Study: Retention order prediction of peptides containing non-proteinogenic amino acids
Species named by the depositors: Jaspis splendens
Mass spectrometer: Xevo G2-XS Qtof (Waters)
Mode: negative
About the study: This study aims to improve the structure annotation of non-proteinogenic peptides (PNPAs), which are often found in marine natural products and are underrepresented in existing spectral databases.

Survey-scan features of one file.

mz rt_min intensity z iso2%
228.845 12.64 2.6e2 - -
384.712 12.64 3.8e2 - -
216.855 12.64 4.6e2 - -
231.933 12.64 3.3e2 - -
445.411 12.65 2.8e2 - -
182.990 12.65 4.6e2 - -
229.852 12.66 4.5e2 - -
218.824 12.66 3.2e2 - -
399.711 12.66 3.1e2 1 -
106.041 12.66 5.4e2 - -
216.852 12.66 4.9e2 - -
284.786 12.66 3.1e2 - -
117.932 12.66 2.6e2 - -
384.698 12.66 2.9e2 - -
300.791 12.66 3.1e2 - -
216.856 12.67 4.3e2 - -
236.810 12.67 3.3e2 - -
399.698 12.67 3.2e2 - -
236.824 12.67 2.4e2 - -
114.935 12.67 2.4e2 - -
187.942 12.67 4.2e2 - -
236.818 12.67 3.2e2 - -
384.710 12.67 3.0e2 - -
299.770 12.67 2.9e2 - -
187.952 12.67 2.5e2 - -
198.876 12.68 3.1e2 - -
142.927 12.68 2.8e2 - -
283.785 12.68 2.8e2 - -
339.201 12.68 4.6e2 - -
135.900 12.68 2.7e2 - -
144.881 12.68 2.8e2 - -
713.189 12.68 2.7e2 - -
202.858 12.69 5.6e2 - -
244.852 12.69 4.7e2 - -
383.704 12.69 4.3e2 - -
485.279 12.69 3.4e2 - -
216.850 12.69 3.0e2 - -
244.849 12.69 3.1e2 - -
114.938 12.69 3.0e2 - -
182.988 12.70 3.4e2 - -
231.931 12.70 3.0e2 - -
234.833 12.70 3.1e2 - -
187.948 12.71 4.5e2 - -
228.850 12.71 4.1e2 - -
228.858 12.71 3.9e2 - -
231.935 12.71 2.5e2 - -
234.820 12.71 5.8e2 - -
112.987 12.71 3.6e2 - -
713.189 12.71 2.8e2 - -
106.045 12.71 5.4e2 - -
485.285 12.71 2.8e2 - -
117.929 12.72 4.3e2 - -
202.861 12.72 3.3e2 - -
925.231 12.73 3.9e2 - -
142.928 12.73 2.4e2 - -
383.715 12.73 2.4e2 - -
244.846 12.73 3.2e2 - -
142.883 12.73 2.5e2 - -
134.901 12.74 3.5e2 - -
101.944 12.74 4.4e2 - -
199.844 12.74 2.5e2 - -
198.872 12.74 3.0e2 - -
202.853 12.74 2.5e2 - -
115.930 12.74 5.0e2 - -
117.932 12.74 3.0e2 - -
184.863 12.75 4.9e2 - -
383.708 12.75 2.8e2 - -
145.924 12.75 4.6e2 - -
106.040 12.75 6.4e2 - -
198.862 12.75 2.9e2 - -
112.984 12.75 4.4e2 - -
244.850 12.76 2.6e2 - -
485.297 12.76 6.4e2 - -
503.798 12.76 4.7e2 - -
464.800 12.77 6.1e2 - -
158.931 12.77 4.5e2 - -
142.939 12.77 4.4e2 - -
353.864 12.77 4.1e2 - -
485.274 12.77 2.9e2 - -
114.934 12.77 2.9e2 - -
134.895 12.77 5.8e2 - -
145.939 12.77 4.9e2 - -
457.793 12.77 4.7e2 - -
113.941 12.77 4.4e2 - -
185.946 12.77 4.1e2 - -
118.928 12.77 3.3e2 - -
311.177 12.77 3.0e2 - -
136.895 12.77 3.0e2 - -
85.945 12.77 2.7e2 - -
566.722 12.77 6.4e2 - -
261.870 12.77 4.9e2 - -
575.719 12.77 4.7e2 - -
210.865 12.77 3.2e2 - -
303.867 12.77 6.1e2 - -
651.655 12.77 5.6e2 - -
531.721 12.77 5.6e2 - -
640.715 12.77 5.2e2 - -
298.868 12.77 5.0e2 - -
453.791 12.77 4.6e2 - -
101.942 12.77 4.2e2 - -
575.747 12.77 3.9e2 - -
464.815 12.77 3.7e2 - -
289.864 12.77 3.7e2 - -
494.795 12.77 3.4e2 - -
550.732 12.77 2.8e2 - -
353.878 12.77 2.8e2 - -
493.781 12.77 2.7e2 - -
636.721 12.77 2.4e2 - -
337.863 12.77 6.3e2 - -
174.869 12.77 5.6e2 - -
162.883 12.77 4.6e2 - -
418.809 12.77 3.3e2 - -
101.952 12.77 3.1e2 - -
427.808 12.77 6.3e2 - -
363.876 12.77 6.0e2 1 -
232.934 12.77 5.7e2 - -
164.880 12.77 5.2e2 - -
426.796 12.77 4.8e2 - -
298.877 12.77 4.8e2 - -
257.863 12.77 4.4e2 - -
142.944 12.77 4.1e2 - -
551.728 12.77 4.0e2 - -
423.795 12.77 3.8e2 - -
447.812 12.77 3.8e2 - -
429.786 12.77 3.7e2 - -
189.938 12.77 3.5e2 - -
308.859 12.77 3.2e2 - -
330.833 12.77 2.8e2 - -
437.817 12.77 2.6e2 - -
422.793 12.77 2.6e2 - -
317.871 12.77 2.5e2 - -
117.926 12.78 5.1e2 - -
455.791 12.78 5.1e2 - -
527.720 12.78 3.9e2 - -
145.945 12.78 3.5e2 - -
338.858 12.78 3.5e2 - -
335.806 12.78 2.9e2 - -
219.878 12.78 6.1e2 - -
148.939 12.78 5.3e2 - -
564.722 12.78 5.0e2 - -
549.740 12.78 4.8e2 - -
568.718 12.78 4.6e2 - -
453.785 12.78 4.4e2 - -
529.718 12.78 4.3e2 - -
540.722 12.78 3.8e2 - -
493.809 12.78 2.5e2 - -
159.947 12.78 6.1e2 - -
261.877 12.78 3.5e2 - -
304.865 12.78 3.5e2 - -
176.861 12.78 3.1e2 - -
551.751 12.78 3.1e2 - -
235.922 12.78 3.0e2 - -
429.811 12.78 2.7e2 - -
397.805 12.78 2.6e2 - -
302.868 12.78 4.2e2 - -
568.737 12.78 4.0e2 - -
346.861 12.78 4.0e2 - -
542.732 12.78 3.8e2 1 -
488.781 12.78 3.6e2 - -
429.803 12.78 3.0e2 - -
662.660 12.78 2.8e2 - -
346.838 12.78 5.0e2 - -
144.928 12.79 6.0e2 - -
538.730 12.79 4.0e2 - -
213.869 12.79 4.0e2 - -
345.877 12.79 3.6e2 - -
436.810 12.79 6.3e2 - -
306.867 12.79 4.7e2 - -
114.932 12.79 3.2e2 - -
158.934 12.79 2.7e2 - -
331.793 12.79 3.0e2 - -
186.931 12.80 4.5e2 - -
101.943 12.80 5.9e2 - -
363.888 12.80 5.4e2 - -
391.876 12.80 3.7e2 - -
229.938 12.80 3.4e2 - -
302.865 12.80 2.9e2 - -
331.797 12.80 3.3e2 - -
187.960 12.80 2.9e2 - -
261.872 12.80 2.8e2 - -
117.932 12.80 5.4e2 - -
270.869 12.80 3.5e2 - -
304.870 12.80 2.7e2 - -
134.893 12.80 3.7e2 - -
159.943 12.80 3.5e2 - -
136.893 12.80 2.5e2 - -
188.952 12.81 4.3e2 - -
104.934 12.81 3.0e2 - -
329.793 12.81 2.8e2 - -
213.869 12.81 4.3e2 - -
447.821 12.81 3.4e2 - -
270.863 12.81 3.3e2 - -
217.883 12.81 2.9e2 - -
349.859 12.81 2.4e2 - -
295.836 12.81 2.4e2 - -
363.885 12.82 3.9e2 - -
146.920 12.82 3.4e2 - -
189.943 12.82 2.7e2 - -
102.949 12.82 5.7e2 - -
339.205 12.82 4.6e2 - -
317.877 12.82 2.7e2 - -
159.950 12.82 3.7e2 - -
346.876 12.82 3.1e2 - -
117.937 12.82 2.7e2 - -
363.873 12.82 2.7e2 - -
102.930 12.83 5.4e2 - -
344.878 12.83 4.7e2 - -
425.797 12.83 3.0e2 - -
142.941 12.83 4.5e2 - -
102.954 12.83 2.9e2 - -
158.928 12.83 2.8e2 - -
217.879 12.83 3.4e2 - -
134.895 12.83 3.6e2 - -
204.940 12.83 3.1e2 - -
345.875 12.83 3.0e2 - -
349.868 12.84 2.5e2 - -
257.852 12.84 4.6e2 - -
307.858 12.84 5.0e2 - -
213.865 12.84 3.7e2 - -
423.807 12.84 2.7e2 - -
305.874 12.84 3.7e2 - -
363.877 12.84 2.5e2 - -
190.927 12.84 3.1e2 - -
274.854 12.84 3.0e2 - -
145.934 12.84 2.6e2 - -
159.946 12.85 5.6e2 - -
102.932 12.85 4.7e2 - -
390.865 12.85 3.7e2 - -
213.873 12.85 3.1e2 - -
177.914 12.85 3.1e2 - -
85.948 12.85 2.5e2 - -
101.938 12.86 3.9e2 - -
117.931 12.86 3.0e2 - -
178.842 12.86 3.9e2 - -
304.861 12.86 3.9e2 - -
421.794 12.86 2.4e2 - -
475.801 12.86 2.4e2 - -
305.867 12.86 4.2e2 - -
144.921 12.86 3.2e2 - -
114.935 12.87 2.6e2 - -
345.865 12.87 4.1e2 - -
257.854 12.87 3.8e2 - -
259.878 12.87 2.5e2 - -
391.872 12.87 3.7e2 1 -
113.942 12.87 3.6e2 - -
213.867 12.87 4.2e2 - -
159.948 12.88 6.3e2 - -
132.867 12.88 3.8e2 - -
190.929 12.88 3.1e2 - -
116.939 12.88 2.9e2 - -
143.961 12.88 2.8e2 - -
189.941 12.88 2.8e2 - -
293.840 12.88 2.7e2 - -
101.941 12.88 2.5e2 - -
185.946 12.88 3.6e2 - -
233.932 12.88 3.4e2 - -
363.873 12.88 3.1e2 - -
142.942 12.88 3.0e2 - -
391.880 12.88 3.8e2 - -
117.928 12.88 3.8e2 - -
388.874 12.88 3.0e2 - -
316.870 12.88 4.5e2 - -
345.869 12.88 3.2e2 - -
462.796 12.89 3.1e2 - -
197.808 12.89 5.8e2 - -
185.950 12.89 4.9e2 - -
229.937 12.89 3.8e2 - -
259.869 12.89 3.6e2 - -
199.803 12.89 2.7e2 - -
229.946 12.89 5.1e2 - -
186.942 12.89 4.1e2 - -
125.872 12.89 3.7e2 - -
329.796 12.89 3.1e2 - -
136.901 12.89 3.1e2 - -
403.792 12.89 3.0e2 - -
345.861 12.89 2.7e2 - -
195.811 12.89 4.7e2 - -
213.871 12.90 3.1e2 - -
351.866 12.90 2.8e2 - -
336.856 12.90 2.9e2 - -
259.875 12.90 3.0e2 - -
390.867 12.91 5.8e2 - -
349.870 12.91 5.8e2 - -
243.900 12.91 3.5e2 - -
304.875 12.91 3.6e2 - -
102.934 12.91 3.1e2 - -
129.932 12.91 3.1e2 - -
257.853 12.91 2.7e2 - -
300.879 12.91 2.6e2 - -
146.945 12.92 4.7e2 - -
136.907 12.92 2.5e2 - -
203.934 12.92 4.3e2 - -
316.871 12.93 4.2e2 - -
188.937 12.93 4.0e2 - -
136.914 12.93 3.3e2 - -
259.869 12.93 2.7e2 - -
293.833 12.93 2.5e2 - -
274.864 12.93 3.3e2 - -
186.940 12.93 3.1e2 - -
305.872 12.93 2.6e2 - -
129.941 12.93 3.3e2 - -
173.869 12.93 2.6e2 - -
336.864 12.94 2.7e2 - -
203.937 12.94 5.9e2 - -
145.935 12.94 3.1e2 - -
232.926 12.94 3.0e2 - -
134.866 12.94 2.7e2 - -
216.854 12.94 2.7e2 - -
232.936 12.95 4.0e2 - -
274.859 12.95 3.2e2 - -
307.856 12.95 4.6e2 - -
420.793 12.95 2.4e2 - -
304.867 12.95 3.9e2 - -
305.865 12.95 2.6e2 - -
188.945 12.96 2.9e2 - -
157.927 12.96 4.2e2 - -
125.874 12.96 2.5e2 - -
101.946 12.96 3.3e2 - -
217.860 12.96 3.5e2 - -
263.861 12.97 3.0e2 - -
173.867 12.97 2.4e2 - -
129.940 12.97 3.7e2 - -
453.785 12.97 3.2e2 - -
100.935 12.97 3.5e2 - -
173.874 12.97 3.2e2 - -
136.904 12.97 2.9e2 - -
259.870 12.97 2.6e2 - -
262.859 12.98 4.3e2 - -
203.938 12.98 2.8e2 - -
190.931 12.98 6.0e2 - -
91.003 13.00 4.7e2 - -
144.921 13.00 2.9e2 - -
157.929 13.01 5.4e2 - -
145.936 13.01 6.1e2 - -
113.943 13.01 2.8e2 - -
203.933 13.01 3.3e2 - -
274.852 13.01 2.5e2 - -
235.942 13.01 2.6e2 - -
217.860 13.02 6.2e2 - -
127.870 13.02 3.0e2 - -
308.863 13.02 3.4e2 - -
305.867 13.02 2.6e2 - -
336.858 13.02 2.5e2 - -
232.932 13.02 2.7e2 - -
263.874 13.03 5.1e2 - -
469.794 13.03 2.4e2 - -
207.932 13.03 4.7e2 - -
453.786 13.03 2.8e2 - -
91.003 13.03 2.8e2 - -
207.833 13.03 2.6e2 - -
262.867 13.03 3.8e2 - -
91.007 13.03 3.1e2 - -
177.912 13.04 2.4e2 - -
125.872 13.04 3.6e2 - -
101.947 13.04 2.9e2 - -
305.859 13.04 2.9e2 - -
262.855 13.04 4.1e2 - -
190.938 13.04 3.5e2 - -
173.865 13.04 3.0e2 - -
278.855 13.04 2.8e2 - -
231.936 13.05 6.4e2 - -
159.949 13.05 3.0e2 - -
163.943 13.05 2.7e2 - -
342.827 13.05 2.4e2 - -
297.827 13.05 2.7e2 - -
453.782 13.05 2.6e2 - -
261.851 13.06 3.1e2 - -
469.779 13.06 2.7e2 - -
303.867 13.06 5.2e2 - -
117.932 13.06 2.6e2 - -
203.936 13.06 2.5e2 - -
304.872 13.06 4.9e2 - -
336.860 13.06 4.0e2 - -
274.863 13.06 2.5e2 - -
233.934 13.06 3.3e2 - -
125.876 13.06 3.2e2 - -
207.927 13.07 4.0e2 - -
203.934 13.07 2.5e2 - -
239.906 13.07 3.5e2 - -
157.929 13.07 2.6e2 - -
498.787 13.07 2.8e2 - -
453.792 13.07 2.7e2 - -
91.003 13.07 3.8e2 - -
172.868 13.07 3.1e2 - -
203.937 13.08 3.1e2 - -
190.933 13.08 5.6e2 - -
303.862 13.08 3.5e2 - -
263.874 13.08 3.8e2 - -
157.935 13.08 3.5e2 - -
218.867 13.08 2.9e2 - -
125.875 13.09 3.2e2 - -
469.788 13.09 3.2e2 - -
262.869 13.09 2.9e2 - -
262.856 13.09 3.9e2 - -
101.943 13.09 6.4e2 - -
207.931 13.09 5.4e2 - -
498.778 13.09 4.8e2 - -
117.931 13.09 2.9e2 - -
217.864 13.09 5.9e2 - -
173.874 13.09 3.5e2 1 -
